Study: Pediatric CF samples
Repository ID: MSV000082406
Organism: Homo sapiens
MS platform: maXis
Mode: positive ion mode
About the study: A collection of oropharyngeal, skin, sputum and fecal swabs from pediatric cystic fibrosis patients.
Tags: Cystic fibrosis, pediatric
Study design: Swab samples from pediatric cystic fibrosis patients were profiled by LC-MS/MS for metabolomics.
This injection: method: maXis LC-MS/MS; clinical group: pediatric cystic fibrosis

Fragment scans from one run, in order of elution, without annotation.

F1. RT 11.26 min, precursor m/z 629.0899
Peak m/z = 117.089 175.129 197.111 255.159 263.239 273.185 283.262 302.205 307.258 308.266 309.273 323.260 371.247 379.734 389.247 409.268 429.280 438.285 438.787 445.272 447.294 448.294 467.309 496.840 503.313 505.331 563.379 564.379 615.566 619.397 621.418 625.496 626.498 627.447 627.498 629.088
Abund = 0.21 0.16 0.08 0.08 0.08 0.07 1.00 0.08 0.19 0.17 0.08 0.19 0.08 0.10 0.29 0.22 0.08 0.13 0.19 0.08 0.28 0.13 0.10 0.07 0.14 0.17 0.18 0.09 0.08 0.07 0.17 0.24 0.16 0.09 0.19 0.54

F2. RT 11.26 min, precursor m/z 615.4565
Peak m/z = 109.102 111.083 133.099 135.117 147.011 151.147 183.166 197.114 199.115 209.153 215.143 219.214 221.125 227.198 233.086 267.191 283.257 300.165 301.136 309.278 311.288 315.092 317.172 318.177 333.193 337.104 347.236 363.255 389.163 390.171 392.247 411.381 471.414 603.899 613.433 615.461
Abund = 0.05 0.07 0.05 0.06 0.05 0.05 0.05 0.05 0.08 0.04 0.04 0.05 0.05 0.06 0.05 0.05 0.06 0.05 0.06 0.10 0.14 0.10 1.00 0.27 0.04 0.05 0.05 0.04 0.19 0.05 0.06 0.08 0.05 0.05 0.14 0.34

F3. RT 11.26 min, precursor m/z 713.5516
Peak m/z = 153.125 173.118 186.121 189.175 200.116 221.151 233.074 267.172 283.253 287.280 292.078 299.196 323.255 324.261 335.260 337.105 378.235 401.233 402.240 413.270 429.254 446.290 483.382 499.361 501.409 596.437 645.438 646.523 659.376 677.508 709.589 710.504 710.589 711.529 711.582 713.552
Abund = 0.04 0.04 0.04 0.04 0.04 0.05 0.04 0.04 0.04 0.04 0.05 0.04 0.18 0.04 0.05 0.05 0.04 0.06 0.09 0.05 0.06 0.04 0.04 0.04 0.06 0.04 0.08 0.04 0.04 0.04 0.08 0.05 0.17 0.05 0.07 1.00

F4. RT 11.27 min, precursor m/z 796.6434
Peak m/z = 117.089 135.103 139.084 145.105 159.038 161.137 180.084 181.121 183.205 215.104 227.200 228.201 241.207 246.148 255.227 271.226 283.262 310.280 311.289 325.208 365.127 365.224 367.267 377.324 423.315 425.315 483.393 511.332 552.484 567.465 599.459 680.486 706.561 737.512 792.570 793.612
Abund = 0.08 0.07 0.08 0.08 0.08 0.15 0.07 0.07 0.07 0.06 1.00 0.16 0.07 0.08 0.06 0.09 0.11 0.07 0.08 0.07 0.10 0.08 0.07 0.06 0.06 0.07 0.08 0.07 0.06 0.07 0.11 0.07 0.07 0.08 0.09 0.07

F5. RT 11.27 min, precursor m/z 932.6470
Peak m/z = 99.080 117.089 157.123 159.141 175.134 177.118 186.122 215.142 233.175 244.165 273.182 302.209 331.223 389.253 447.303 505.335 563.384 621.422 622.434 679.457 680.457 737.495 738.499 795.541 796.545 853.587 854.579 866.678 928.645 928.727 929.171 929.670 930.169 930.645 931.140 932.649
Abund = 0.12 0.31 0.34 0.16 0.15 0.13 0.19 0.23 0.24 0.32 0.24 0.18 0.16 0.15 0.20 0.19 0.27 0.21 0.09 0.20 0.12 0.17 0.08 0.14 0.10 0.15 0.09 0.09 0.11 0.09 0.43 1.00 0.42 0.33 0.16 0.73

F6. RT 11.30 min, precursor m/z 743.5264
Peak m/z = 99.079 115.073 117.090 139.073 157.123 175.130 233.170 244.163 262.252 291.220 302.208 306.200 309.278 310.276 383.370 387.236 389.256 397.382 409.280 411.358 447.293 467.304 496.328 505.335 525.355 541.398 553.358 554.373 563.385 584.552 676.577 679.460 737.512 740.616 741.576 743.524
Abund = 0.12 0.09 0.18 0.07 0.07 0.17 0.14 0.06 0.07 0.09 0.07 0.07 1.00 0.08 0.06 0.07 0.06 0.15 0.06 0.08 0.13 0.09 0.13 0.06 0.07 0.06 0.07 0.06 0.10 0.06 0.06 0.06 0.09 0.08 0.18 0.15

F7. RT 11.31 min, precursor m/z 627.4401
Peak m/z = 115.074 117.092 157.122 175.131 186.124 215.146 233.173 273.190 279.231 291.213 307.262 323.253 331.215 351.720 369.242 371.235 389.249 390.249 400.263 409.274 409.769 429.289 438.285 447.291 448.297 449.302 467.305 467.814 496.831 503.318 505.332 563.379 564.371 621.415 622.428 625.495
Abund = 0.10 0.23 0.14 0.24 0.08 0.06 0.33 0.07 0.06 0.12 0.17 0.10 0.09 0.08 0.08 0.08 0.24 0.09 0.06 0.08 0.09 0.06 0.06 0.44 0.14 0.06 0.14 0.08 0.09 0.08 0.33 0.29 0.09 0.25 0.07 1.00

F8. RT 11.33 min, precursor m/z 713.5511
Peak m/z = 97.063 101.056 124.088 150.098 165.090 195.134 217.193 227.200 228.202 268.153 283.261 285.182 289.204 307.264 323.254 325.262 343.223 371.287 373.195 377.221 384.354 401.228 402.251 415.313 431.279 485.182 511.402 524.458 643.547 644.430 709.579 710.535 710.590 711.567 711.612 713.553
Abund = 0.03 0.02 0.03 0.02 0.06 0.03 0.03 0.09 0.13 0.03 0.03 0.04 0.03 0.03 0.11 0.02 0.03 0.03 0.02 0.03 0.03 0.03 0.04 0.02 0.04 0.02 0.03 0.02 0.02 0.03 0.03 0.03 0.07 0.06 0.07 1.00

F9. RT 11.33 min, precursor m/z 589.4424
Peak m/z = 136.118 139.146 140.971 158.118 171.112 180.990 245.227 257.246 263.231 274.159 275.122 275.167 277.136 281.236 283.263 283.298 284.264 289.136 291.214 303.194 305.171 330.194 331.219 332.228 333.205 334.307 395.368 434.330 458.263 502.431 519.363 523.272 554.861 587.430 587.531 589.443
Abund = 0.06 0.06 0.04 0.05 0.05 0.08 0.05 0.06 0.05 0.05 0.08 0.05 0.05 0.04 1.00 0.05 0.23 0.05 0.07 0.13 0.11 0.05 0.05 0.05 0.06 0.06 0.08 0.06 0.06 0.05 0.06 0.06 0.07 0.58 0.18 0.86

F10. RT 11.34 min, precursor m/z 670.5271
Peak m/z = 95.047 147.118 151.094 161.124 195.099 221.138 233.113 233.195 251.234 280.252 293.175 307.256 308.257 309.279 316.045 323.257 324.259 366.144 367.151 369.380 383.225 385.197 385.229 387.209 387.259 388.259 389.255 411.360 600.455 615.532 629.393 667.484 667.521 668.494 668.572 670.528
Abund = 0.07 0.08 0.06 0.08 0.09 0.07 0.09 0.07 0.14 0.09 0.08 0.18 0.13 0.09 0.08 0.27 0.08 0.07 0.08 0.09 0.17 0.08 0.07 0.14 0.28 0.12 0.13 0.10 0.14 0.07 0.06 0.17 0.17 0.10 0.07 1.00

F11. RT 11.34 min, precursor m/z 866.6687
Peak m/z = 146.110 153.088 169.103 177.123 195.176 217.189 225.161 226.949 283.264 297.281 311.285 330.274 337.195 358.971 363.229 364.271 365.132 373.204 407.298 426.928 441.328 519.396 548.435 582.319 699.517 749.592 778.634 810.612 812.636 842.284 862.644 862.763 863.621 863.667 864.660 866.675
Abund = 0.05 0.06 0.04 0.04 0.05 0.07 0.05 0.05 0.18 0.12 0.05 0.04 0.04 0.04 0.04 0.04 0.05 0.04 0.07 0.04 0.04 0.04 0.06 0.06 0.05 0.04 0.04 0.04 0.04 0.04 0.06 0.04 0.12 0.11 0.06 1.00

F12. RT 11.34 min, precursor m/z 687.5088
Peak m/z = 107.063 135.078 151.070 177.051 181.108 188.082 199.106 207.136 219.132 283.259 317.179 317.259 323.263 341.208 361.215 372.278 375.207 387.252 401.228 402.231 403.239 405.223 431.254 447.294 457.406 477.362 512.370 543.415 619.472 620.441 683.573 684.489 684.570 684.688 685.499 685.789
Abund = 0.03 0.03 0.03 0.04 0.03 0.02 0.02 0.04 0.03 0.05 0.03 0.03 0.03 0.02 0.02 0.03 0.03 0.03 1.00 0.39 0.05 0.02 0.03 0.03 0.03 0.02 0.03 0.02 0.02 0.02 0.03 0.05 0.09 0.02 0.54 0.02
